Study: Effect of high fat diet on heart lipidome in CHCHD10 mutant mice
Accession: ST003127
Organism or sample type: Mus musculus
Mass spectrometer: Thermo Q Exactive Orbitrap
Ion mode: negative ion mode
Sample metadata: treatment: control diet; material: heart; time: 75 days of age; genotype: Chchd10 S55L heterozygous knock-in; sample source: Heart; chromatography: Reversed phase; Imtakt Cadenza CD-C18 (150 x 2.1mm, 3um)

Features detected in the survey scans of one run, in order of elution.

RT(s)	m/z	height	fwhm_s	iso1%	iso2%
452	772.3239	2.5e5	15	37	-
452	694.3075	1.5e5	15	30	31
452	788.2985	1.2e5	9	-	-
452	722.3303	7.6e4	8	-	-
452	683.3451	7.1e4	12	-	-
452	783.2968	6.3e4	6	-	-
452	1162.7198	6.1e4	8	-	-
452	294.1789	4.8e4	13	-	-
453	789.3131	9.1e4	13	35	-
453	689.3227	6.7e4	12	-	-
453	705.3097	5.6e4	8	-	-
453	835.2996	4.9e4	7	-	-
454	662.3651	7.4e4	6	31	-
454	670.3305	6.9e4	8	-	-
454	711.2980	5.7e4	6	-	-
454	762.2953	5.4e4	9	-	-
454	804.2639	4.8e4	5	-	-
454	763.2671	4.3e4	4	-	-
457	620.1043	5.2e5	8	35	17
457	603.1137	1.5e5	8	37	24
457	513.0637	1.5e5	8	26	-
457	593.0849	1.4e5	8	32	42
457	671.1012	8.0e4	8	-	-
458	450.2992	6.6e4	10	22	-
458	564.3312	5.2e4	12	-	-
463	602.3486	1.4e5	8	26	-
463	575.3290	5.1e4	7	-	-
463	692.4513	4.8e4	10	54	-
464	1139.6471	4.8e4	5	-	-
465	1119.5844	1.0e5	8	69	-
465	984.1504	7.2e4	8	-	-
465	1071.6608	7.2e4	11	69	-
465	691.2316	4.9e4	9	-	-
465	554.2422	4.8e4	11	-	-
465	690.2242	4.7e4	11	-	-
465	489.3127	4.6e4	8	-	-
465	761.2075	4.4e4	11	-	-
465	718.2103	4.3e4	5	-	-
466	538.2681	4.0e5	11	22	34
466	564.2702	3.0e5	11	-	-
466	1003.6735	2.4e5	8	51	23
466	632.2583	2.1e5	9	-	-
466	621.2376	1.5e5	9	-	-
466	625.2306	1.5e5	8	40	-
466	606.2557	1.4e5	11	-	-
466	1068.5857	1.4e5	9	78	-
466	700.2460	1.1e5	13	-	-
466	628.2396	1.1e5	9	36	47
466	1486.9045	1.0e5	7	73	-
466	650.2660	7.2e4	11	-	-
466	594.2901	7.1e4	11	28	-
466	544.2800	6.4e4	7	-	-
466	695.2454	6.4e4	9	-	-
466	769.2489	6.2e4	11	-	-
466	299.9189	6.0e4	13	-	-
466	649.2488	5.9e4	11	-	-
466	716.2115	5.7e4	11	-	-
466	543.3049	5.4e4	9	-	-
466	607.1712	5.2e4	6	-	-
466	672.3353	4.5e4	7	-	-
466	578.3466	4.4e4	11	-	-
466	827.3728	4.3e4	7	-	-
467	610.2674	3.7e5	11	33	-
467	578.2873	3.1e5	9	37	4
467	633.2765	2.2e5	11	31	-
467	678.2553	2.1e5	11	31	-
467	1051.5956	2.0e5	7	72	13
467	580.2345	1.7e5	11	27	44
467	648.2215	1.2e5	9	-	-
467	1464.9243	1.1e5	5	-	-
467	1045.5788	1.0e5	6	-	-
467	283.2637	9.8e4	11	-	-
467	668.2555	9.3e4	11	-	-
467	693.2194	8.9e4	9	63	-
467	752.2591	8.7e4	11	44	-
467	1041.5665	8.0e4	6	54	-
467	1081.5848	7.8e4	8	64	-
467	1046.6008	7.7e4	6	-	-
467	1103.5632	7.5e4	7	64	-
467	623.2458	7.4e4	11	-	-
467	650.2229	7.3e4	11	48	47
467	1014.5374	7.0e4	7	58	-
467	605.1742	7.0e4	7	-	-
467	627.2583	6.9e4	11	-	-
467	1113.5661	6.7e4	7	-	-
467	608.2531	5.6e4	6	-	-
467	1084.5600	5.6e4	6	-	-
467	689.3761	5.4e4	11	-	-
467	1067.5698	5.3e4	7	-	-
467	606.1797	4.6e4	6	-	-
467	762.2138	4.3e4	9	-	-
467	570.2792	4.2e4	8	-	-
467	480.0372	4.2e4	11	-	-
468	684.2722	3.0e5	12	27	-
468	600.2682	2.4e5	11	22	-
468	581.2610	1.4e5	9	28	-
468	746.2432	1.1e5	11	37	-
468	999.5821	1.1e5	8	61	-
468	685.2455	5.8e4	9	-	-
468	689.2255	5.3e4	9	-	-
468	438.3183	4.8e4	8	-	-
468	265.1478	4.7e4	13	-	-
468	480.5907	4.7e4	11	-	-
468	248.9216	4.5e4	15	-	-
470	701.2629	9.6e4	12	28	-
470	610.3731	8.7e4	8	-	-
470	622.2405	7.2e4	9	-	-
470	674.2430	5.6e4	8	-	-
470	768.2335	5.2e4	9	-	-
472	506.3251	3.5e5	8	26	-
472	473.3067	5.6e4	8	-	-
474	514.1666	5.7e4	9	-	-
476	327.2332	4.0e5	9	23	2
478	582.3785	8.0e4	11	34	-
482	623.3512	3.8e5	10	30	7
482	552.3681	4.2e4	10	32	-
483	649.3670	5.8e5	11	35	9
483	717.3548	6.7e4	11	43	17
495	582.3788	3.2e5	11	34	8
495	722.4630	7.2e4	12	40	-
497	554.3837	7.6e4	10	30	-
500	675.3828	6.1e4	12	40	11
502	946.3513	2.5e5	11	59	19
502	451.1642	6.1e4	9	24	41
502	490.1672	5.0e4	10	35	-
502	464.0752	4.7e4	7	29	80
503	303.2334	3.4e5	10	23	3
503	929.3611	8.7e4	9	58	22
503	919.3321	4.6e4	10	55	48
505	477.3051	6.4e4	10	33	-
509	532.3028	1.9e5	10	32	6
509	549.2933	8.4e4	10	27	-
509	600.2908	7.6e4	10	26	-
515	485.0696	4.5e4	14	30	-
516	776.1276	7.4e4	10	43	21
518	494.3262	1.4e5	10	28	5
521	466.3312	7.7e4	10	28	-
525	466.1671	6.0e4	9	25	-
525	481.3334	5.4e4	11	37	-
525	534.1548	4.4e4	10	32	-
526	279.2333	1.4e5	11	18	-
526	499.3649	4.2e4	10	29	-
527	561.3590	4.5e4	9	38	-
529	551.3300	7.6e4	9	34	32
530	578.3491	1.9e5	10	32	-
530	596.3944	4.3e4	15	-	-
535	842.0993	1.8e5	10	45	24
536	604.3650	3.4e5	10	34	7
536	577.3458	1.5e5	9	-	-
536	825.1095	1.2e5	10	58	-
536	587.3747	9.5e4	10	40	-
536	541.3688	6.4e4	10	36	-
537	579.3417	4.4e4	8	-	-
546	329.2491	4.4e4	11	29	-
549	596.3943	4.7e5	11	34	8
550	664.3820	7.8e4	11	33	9
551	923.5074	4.1e5	11	53	14
551	945.4891	9.2e4	10	54	22
555	630.3802	5.6e4	10	46	-
555	566.2564	4.7e4	10	43	-
556	601.2799	2.5e5	9	31	8
556	523.2631	8.7e4	10	39	56
556	669.2673	7.9e4	9	26	-
556	549.2664	6.7e4	9	-	-
556	663.2503	5.9e4	9	26	-
556	618.2718	5.9e4	9	45	-
556	585.2632	5.0e4	10	15	-
556	617.2530	4.5e4	7	-	-
556	563.2828	4.2e4	9	-	-
557	299.2593	7.1e4	12	23	-
557	595.2628	7.0e4	9	32	-
569	924.5115	1.0e5	13	28	-
574	508.3415	1.7e5	10	26	6
574	736.5209	9.7e4	10	47	-
580	949.5234	5.9e4	10	49	12
584	677.3984	9.5e4	13	37	7
585	651.3828	7.5e4	13	36	-
586	467.3206	2.6e5	9	30	5
586	945.4897	5.5e4	10	59	19
587	923.5078	2.2e5	11	53	17
590	479.3207	1.5e5	10	35	-
607	355.1588	4.7e4	10	-	-
609	815.4889	4.3e4	19	42	20
610	255.2334	5.3e4	15	21	-
610	442.1673	4.9e4	10	33	-
610	510.1546	4.7e4	9	29	-
610	1023.2259	4.5e4	7	35	18
610	650.9504	4.3e4	23	45	35
619	818.5575	4.3e4	14	-	-
621	468.1826	6.3e4	10	32	-
621	400.1481	5.0e4	12	27	36
621	423.3276	4.7e4	27	35	-
621	444.0876	4.2e4	12	-	-
622	281.2489	1.3e5	12	20	-
622	536.1702	5.5e4	11	38	-
626	947.5052	7.6e4	15	46	-
626	370.2790	4.9e4	12	30	-
627	493.3362	7.2e4	11	39	-
628	492.3467	1.2e5	11	23	24
630	925.5234	2.7e5	14	51	17
